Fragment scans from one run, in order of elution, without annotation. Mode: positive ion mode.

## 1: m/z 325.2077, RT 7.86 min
# mz	norm. int.
107.088	394
108.023	280
127.111	341
151.110	288
158.184	257
183.103	333
187.149	416
190.159	401
261.213	318
265.107	356
275.274	235
279.238	545
280.233	348
285.270	326
288.162	197
300.722	303
323.200	204
325.211	999

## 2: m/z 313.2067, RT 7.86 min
# mz	norm. int.
111.115	749
113.838	286
150.060	839
167.138	624
184.983	946
195.243	589
196.167	910
198.838	250
212.265	624
228.135	624
230.090	999
285.237	232
287.250	696
311.169	571
311.224	696
311.258	696

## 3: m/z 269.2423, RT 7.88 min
# mz	norm. int.
84.875	318
86.099	293
91.051	280
113.098	318
113.134	286
123.878	286
125.100	388
137.141	267
139.118	318
149.132	547
163.144	312
167.142	299
177.163	496
181.155	547
199.175	286
233.221	999
251.237	623
267.157	484

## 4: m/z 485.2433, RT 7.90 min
# mz	norm. int.
151.113	458
159.956	494
169.110	447
178.115	658
230.162	435
235.126	435
283.857	505
299.258	517
343.231	447
347.257	788
396.292	435
419.178	529
460.426	458
467.358	423
482.290	788
483.320	999
483.360	917
483.366	529

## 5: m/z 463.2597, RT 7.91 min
# mz	norm. int.
95.060	308
221.110	407
226.218	232
277.173	320
282.337	238
303.230	238
327.209	192
365.301	215
382.908	256
383.262	226
383.305	999
384.312	488
385.311	203
395.290	192
406.837	180
453.288	244
460.304	186
461.321	500

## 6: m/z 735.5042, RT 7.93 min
# mz	norm. int.
135.929	786
158.071	819
226.949	835
263.140	786
339.828	606
347.191	671
352.249	622
379.321	720
381.231	606
427.803	999
527.396	655
579.395	655
651.417	802
670.863	868
698.190	606
717.566	720
733.331	852
733.498	950

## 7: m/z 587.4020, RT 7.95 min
# mz	norm. int.
125.155	110
133.102	155
143.078	208
145.101	204
162.192	147
233.071	98
347.255	208
348.205	110
363.102	135
370.830	94
387.921	151
417.265	135
440.326	139
479.384	102
549.420	130
580.369	159
585.375	147
587.410	999

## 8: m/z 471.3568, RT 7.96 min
# mz	norm. int.
110.100	210
119.085	155
124.069	176
142.118	201
172.118	143
193.118	139
197.139	160
213.067	147
253.252	180
263.273	151
284.172	180
367.984	164
393.133	172
405.301	143
406.292	151
415.251	143
444.332	143
471.362	999

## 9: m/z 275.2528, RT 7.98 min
# mz	norm. int.
104.929	128
111.086	266
145.122	221
149.128	202
156.833	177
173.154	207
201.190	246
218.746	226
223.952	256
236.952	89
237.743	246
256.950	123
257.248	999
258.257	320
273.143	172
275.250	153

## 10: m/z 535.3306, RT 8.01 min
# mz	norm. int.
91.986	870
198.185	612
209.036	919
211.243	644
279.225	709
298.088	612
324.192	709
327.207	725
352.414	644
409.302	741
433.367	693
475.092	725
484.281	660
494.345	886
502.191	725
532.372	854
533.277	677
533.359	999

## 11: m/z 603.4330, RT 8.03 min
# mz	norm. int.
139.139	174
145.108	261
227.126	212
265.168	227
276.154	251
277.180	265
291.197	179
293.204	174
301.213	179
302.226	193
315.903	212
351.223	198
457.365	251
521.707	183
537.371	193
569.355	212
594.939	198
603.436	999

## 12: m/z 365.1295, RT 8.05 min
# mz	norm. int.
132.130	568
158.965	692
173.120	676
213.119	446
214.901	292
222.794	891
226.943	522
281.141	200
286.947	553
298.250	676
320.351	538
321.284	999
327.213	369
360.720	184
363.181	399
363.242	430
363.303	492

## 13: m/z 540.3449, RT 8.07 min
# mz	norm. int.
125.062	670
234.080	645
275.258	670
283.254	595
338.023	581
341.309	557
377.232	645
401.272	557
408.710	531
408.916	607
465.303	557
471.347	607
529.772	595
537.206	607
537.289	595
537.349	746
537.877	999
538.388	936

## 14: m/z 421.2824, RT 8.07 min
# mz	norm. int.
141.971	400
143.984	266
195.125	447
205.007	428
235.939	380
239.113	457
249.837	476
308.158	285
336.082	276
340.189	466
349.235	333
375.320	257
381.787	314
402.354	438
405.360	999
406.354	533
419.317	295
419.353	295

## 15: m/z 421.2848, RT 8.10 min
# mz	norm. int.
127.113	107
201.164	92
219.032	85
292.160	109
336.174	81
350.713	67
355.256	83
375.316	96
379.275	71
405.362	69
406.348	69
414.477	67
417.346	71
417.375	69
417.932	87
419.279	96
419.334	76
421.291	999

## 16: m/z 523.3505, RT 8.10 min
# mz	norm. int.
133.985	209
137.102	168
138.021	195
149.041	157
199.094	140
225.213	168
235.199	171
239.237	157
327.285	151
339.290	154
354.285	144
375.189	168
422.346	151
449.346	219
495.479	168
501.313	195
519.842	151
521.349	999

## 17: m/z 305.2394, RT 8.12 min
# mz	norm. int.
230.873	309
259.159	509
267.039	763
287.288	781
303.133	999
303.185	527

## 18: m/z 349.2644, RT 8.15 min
# mz	norm. int.
113.043	442
228.129	473
231.106	252
243.283	463
306.250	410
316.972	431
346.736	158
347.177	316
347.258	999

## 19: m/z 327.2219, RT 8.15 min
# mz	norm. int.
95.093	522
111.084	545
115.077	477
158.129	454
169.126	420
181.167	488
212.907	466
234.824	420
248.241	999
253.246	420
263.240	431
266.255	431
266.935	466
285.284	431
286.283	488
290.295	409
299.261	386
325.209	590

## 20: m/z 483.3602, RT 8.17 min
# mz	norm. int.
161.126	603
227.128	999
228.132	720
291.062	764
303.841	720
324.185	794
328.770	705
343.165	734
373.247	617
435.321	632
442.229	794
445.369	559
452.289	750
478.316	559
481.224	661
481.301	647
481.587	750
481.687	705

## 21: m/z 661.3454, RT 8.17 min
# mz	norm. int.
149.133	154
184.223	157
193.049	134
239.093	129
317.249	129
349.294	104
376.242	101
447.358	104
469.378	137
520.359	101
541.411	162
581.399	109
592.423	109
604.209	129
658.927	119
659.436	180
659.663	101
661.355	999

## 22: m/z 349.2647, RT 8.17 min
# mz	norm. int.
135.054	70
158.099	62
195.237	56
205.129	79
215.131	65
232.809	65
234.166	64
275.949	54
292.108	46
307.257	54
328.045	70
328.298	70
337.708	51
345.259	52
346.673	57
347.177	73
347.263	65
349.269	999

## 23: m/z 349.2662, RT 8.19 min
# mz	norm. int.
238.904	84
240.958	97
248.132	76
249.812	86
257.170	88
270.285	86
276.211	108
294.228	37
314.158	50
345.000	93
347.185	82
347.252	80
347.289	80
349.269	999

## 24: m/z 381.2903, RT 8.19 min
# mz	norm. int.
97.061	413
99.951	758
173.125	672
176.917	741
264.929	775
269.148	878
307.174	999
315.242	878
316.229	172
325.229	654
336.765	723
376.231	844
377.878	155
378.896	448
379.129	534
379.260	517
379.287	637

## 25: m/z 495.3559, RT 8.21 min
# mz	norm. int.
123.080	456
123.829	608
183.102	358
226.212	380
226.958	347
240.247	413
274.737	434
345.236	608
351.220	554
381.303	999
382.293	565
444.349	500
460.055	445
470.207	402
493.230	402
493.301	380
493.365	880
493.391	391

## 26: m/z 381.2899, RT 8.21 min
# mz	norm. int.
140.035	109
144.826	369
183.039	336
204.990	168
242.877	395
259.069	277
271.241	260
315.189	243
315.222	999
336.323	243
337.207	361
337.302	76
339.187	202
341.250	378
379.298	126

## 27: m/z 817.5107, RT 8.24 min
# mz	norm. int.
109.106	82
133.102	97
209.090	93
232.202	84
309.126	84
377.215	104
407.198	102
513.254	119
605.437	93
665.204	91
703.026	93
749.534	999
750.537	349
750.612	110
751.539	124
772.516	88
785.674	91
814.616	106

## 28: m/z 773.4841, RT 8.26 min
# mz	norm. int.
122.075	85
158.958	79
270.976	102
307.138	79
443.187	75
464.797	73
602.405	85
627.392	111
627.461	71
638.835	77
681.250	83
686.387	92
705.510	999
706.517	463
706.604	71
707.510	252
708.523	113
769.408	90

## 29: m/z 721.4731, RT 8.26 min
# mz	norm. int.
123.080	333
146.069	295
207.187	333
231.145	280
325.307	288
361.272	325
365.126	310
375.208	303
379.857	386
381.115	318
478.194	288
661.366	318
661.490	477
673.501	303
696.047	401
717.153	416
719.492	999
719.658	416

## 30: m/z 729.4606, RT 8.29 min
# mz	norm. int.
133.093	125
242.808	142
283.260	113
399.253	119
420.315	157
471.221	110
477.294	136
522.365	139
526.213	128
550.120	122
612.032	145
624.021	125
661.284	113
661.482	999
661.606	122
662.491	317
663.505	168
727.488	256

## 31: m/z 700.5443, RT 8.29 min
# mz	norm. int.
206.117	671
226.949	671
269.823	720
430.892	769
435.333	687
461.927	671
475.287	687
544.203	671
547.378	720
557.224	687
588.998	671
595.372	737
642.457	737
656.084	999
683.517	720
684.558	999
688.845	687
700.553	868

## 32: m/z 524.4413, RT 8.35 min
# mz	norm. int.
97.101	111
117.087	123
125.057	116
133.087	218
177.115	147
221.143	192
222.148	107
283.180	263
313.307	111
352.437	114
357.340	168
419.370	156
456.294	133
494.116	123
507.422	999
508.433	189
508.509	154
521.009	107

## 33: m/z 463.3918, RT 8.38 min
# mz	norm. int.
111.115	218
124.129	292
133.085	675
141.170	330
166.974	308
169.196	218
177.115	430
183.204	218
195.121	207
239.152	584
270.315	218
283.244	335
313.314	351
394.196	223
397.324	229
419.434	260
461.365	229
463.398	999

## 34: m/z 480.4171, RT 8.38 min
# mz	norm. int.
127.152	106
133.088	121
175.148	104
177.110	104
209.123	136
221.146	126
223.140	141
223.172	114
239.151	371
240.152	119
255.223	104
269.290	218
313.221	119
358.328	106
461.252	126
463.396	999
464.405	255
477.347	109

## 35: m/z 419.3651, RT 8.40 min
# mz	norm. int.
133.090	127
171.135	141
177.111	104
195.124	518
196.136	112
222.103	127
261.191	104
285.267	138
309.151	107
313.305	92
332.676	135
349.179	121
351.272	115
363.254	115
375.332	81
377.274	89
401.360	95
419.368	999

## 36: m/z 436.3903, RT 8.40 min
# mz	norm. int.
95.050	151
133.086	231
151.098	201
174.127	185
183.104	160
195.122	298
216.919	193
269.285	151
313.316	231
375.346	298
413.011	160
417.875	151
418.205	160
419.376	999
420.370	248
421.390	189
422.968	151
431.228	164

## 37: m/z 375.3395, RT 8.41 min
# mz	norm. int.
105.141	145
133.094	580
134.098	201
147.168	346
151.100	999
152.113	387
238.914	387
242.297	242
263.238	266
267.075	201
302.167	234
306.902	330
313.305	443
319.330	387
327.797	306
373.226	266
373.314	467

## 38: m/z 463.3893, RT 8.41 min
# mz	norm. int.
133.088	154
155.083	182
177.118	191
186.992	201
216.890	173
221.164	215
227.948	140
239.149	500
241.205	177
273.900	215
397.330	999
401.915	187
423.308	145
443.993	149
449.343	210
460.354	191
461.326	373
461.363	154

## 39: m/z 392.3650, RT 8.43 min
# mz	norm. int.
111.115	133
133.088	119
151.098	186
157.089	165
193.124	126
194.210	126
248.059	158
285.247	189
309.256	98
313.292	147
314.317	98
331.272	112
353.282	165
375.347	999
376.348	263
388.431	112
390.265	123
390.305	147

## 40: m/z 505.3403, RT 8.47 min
# mz	norm. int.
123.113	362
135.116	623
174.151	608
208.125	565
209.120	463
250.111	492
269.255	391
308.738	999
366.154	594
437.238	449
447.295	507
451.117	579
463.340	478
473.333	536
499.470	753
502.366	434
503.334	376
503.376	449

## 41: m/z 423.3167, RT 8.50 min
# mz	norm. int.
95.089	884
128.048	672
135.049	711
147.113	519
285.190	615
305.230	538
309.267	596
310.282	519
348.342	519
354.293	999
354.716	288
366.161	327
385.299	442
388.247	941
403.340	788
405.333	576
413.464	346
421.340	672

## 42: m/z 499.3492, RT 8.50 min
# mz	norm. int.
155.100	205
180.990	175
226.952	999
227.135	235
228.956	192
267.273	166
294.943	201
362.928	273
367.145	184
399.337	158
419.276	154
428.352	196
466.356	145
478.399	149
483.357	175
487.866	188
496.346	175
497.365	149

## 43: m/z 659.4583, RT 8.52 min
# mz	norm. int.
131.079	206
210.110	178
215.076	182
221.131	198
233.076	198
250.179	248
251.084	215
270.975	182
427.469	215
626.653	227
635.097	182
639.171	202
643.642	194
653.267	219
656.495	244
657.427	268
657.473	260
659.464	999

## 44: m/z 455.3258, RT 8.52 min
# mz	norm. int.
226.949	716
252.018	666
253.188	616
381.320	350
387.172	699
388.258	799
417.297	466
421.376	633
442.257	999
453.156	250
453.287	516
453.351	233
453.546	449
453.673	500

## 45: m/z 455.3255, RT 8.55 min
# mz	norm. int.
169.084	355
188.934	239
201.172	203
263.188	275
319.226	195
372.814	268
381.767	123
385.932	311
414.273	152
424.270	203
439.395	253
452.330	282
452.965	297
453.303	391
453.334	304
455.332	999

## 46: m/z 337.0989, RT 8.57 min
# mz	norm. int.
147.813	932
200.816	999
224.154	416
247.232	832
258.998	516
271.237	566
277.190	449
322.331	666
332.722	666
333.976	283
335.179	583

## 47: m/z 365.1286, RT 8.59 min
# mz	norm. int.
74.965	350
158.966	999
178.814	633
192.878	450
195.983	483
226.957	783
228.950	699
233.116	550
245.274	316
247.883	466
300.057	716
345.902	483
349.301	283
361.336	450
363.200	533
363.302	616

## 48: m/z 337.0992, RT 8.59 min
# mz	norm. int.
135.121	193
137.127	230
219.267	132
293.276	132
320.853	160
321.306	173
333.369	238
335.185	119
335.250	193
335.294	74
337.103	999

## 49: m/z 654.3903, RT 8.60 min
# mz	norm. int.
225.073	158
247.173	186
256.748	165
270.262	179
283.254	179
300.260	190
381.332	155
398.347	179
449.311	172
618.395	200
620.404	967
620.909	999
621.420	225
621.898	172
650.923	162
651.406	172
652.491	236
654.400	366

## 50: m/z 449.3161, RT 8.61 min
# mz	norm. int.
224.002	93
249.053	87
259.283	16
261.020	93
299.874	60
307.190	87
367.193	71
381.289	69
384.182	56
429.372	60
432.148	78
438.810	73
446.684	27
447.239	65
447.323	71
449.320	999

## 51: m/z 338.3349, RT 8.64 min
# mz	norm. int.
95.087	425
95.112	375
111.081	391
121.104	366
132.993	325
170.152	416
194.881	383
240.225	333
252.220	383
276.725	483
302.942	275
304.311	408
310.165	275
319.962	275
321.309	316
322.324	350
326.801	283
338.340	999

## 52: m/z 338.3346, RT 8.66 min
# mz	norm. int.
111.119	333
203.050	279
205.075	414
227.060	396
237.218	522
240.225	360
240.253	531
247.248	423
260.962	369
274.868	477
293.289	297
303.303	468
321.311	666
321.339	405
325.267	531
327.933	351
336.202	378
338.338	999

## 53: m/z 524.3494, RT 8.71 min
# mz	norm. int.
146.105	71
151.152	81
213.139	79
481.259	67
488.331	122
488.826	120
488.860	67
489.317	74
492.347	100
498.607	78
501.134	75
513.372	71
515.398	95
521.368	69
521.876	146
522.412	67
522.772	85
524.357	999

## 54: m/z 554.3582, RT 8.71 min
# mz	norm. int.
82.892	510
132.989	444
214.904	455
277.104	455
278.218	477
279.175	488
367.293	466
427.351	455
439.758	621
488.334	999
488.822	488
490.339	477
511.394	466
522.253	544
551.044	510
552.046	699
552.400	721
552.489	588

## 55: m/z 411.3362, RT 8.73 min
# mz	norm. int.
97.065	770
165.132	557
168.151	704
207.126	720
242.201	409
295.253	590
298.339	541
301.973	147
315.782	999
339.242	688
371.152	688
373.814	426
394.341	622
396.383	409
397.680	213
409.334	606

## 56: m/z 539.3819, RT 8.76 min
# mz	norm. int.
142.079	716
226.952	999
241.133	584
249.151	867
257.147	810
268.941	584
284.259	754
336.937	754
349.997	659
360.270	980
372.245	659
404.926	735
405.842	622
501.317	584
503.775	773
519.414	584
537.389	999
537.436	773

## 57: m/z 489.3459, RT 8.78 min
# mz	norm. int.
173.106	181
205.149	247
206.119	280
207.161	258
226.952	209
233.112	390
234.123	192
235.116	170
336.695	176
352.898	241
464.346	258
479.287	220
485.845	258
486.104	209
486.367	176
487.311	264
487.382	187
489.348	999

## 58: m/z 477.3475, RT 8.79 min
# mz	norm. int.
158.968	195
211.222	100
281.307	140
305.205	103
393.282	107
396.664	70
408.331	129
409.188	147
413.265	133
437.240	81
444.320	177
444.806	96
458.276	118
471.540	81
474.076	125
475.312	155
475.351	92
477.355	999

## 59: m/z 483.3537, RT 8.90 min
# mz	norm. int.
85.121	386
116.051	999
133.100	964
157.984	456
200.946	701
278.175	508
324.153	771
341.262	631
381.267	596
383.286	543
413.278	491
414.282	473
416.257	789
480.539	701
481.224	280
481.334	631
481.349	350
481.362	911

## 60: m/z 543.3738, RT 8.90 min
# mz	norm. int.
111.082	597
158.961	475
172.087	573
185.135	487
200.949	487
214.153	524
243.187	500
272.699	524
290.152	743
298.288	536
301.714	512
305.178	621
330.733	524
404.917	512
448.867	561
519.329	487
541.406	999
541.810	621

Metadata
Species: Homo sapiens
Mass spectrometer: maXis
Preparation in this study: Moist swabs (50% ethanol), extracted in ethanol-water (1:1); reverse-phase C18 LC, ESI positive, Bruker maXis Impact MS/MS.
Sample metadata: extract: ethanol-water (1:1); material: skin swab; method: electrospray ionization (positive), C18 reverse phase, maXis Impact; clinical group: healthy
Data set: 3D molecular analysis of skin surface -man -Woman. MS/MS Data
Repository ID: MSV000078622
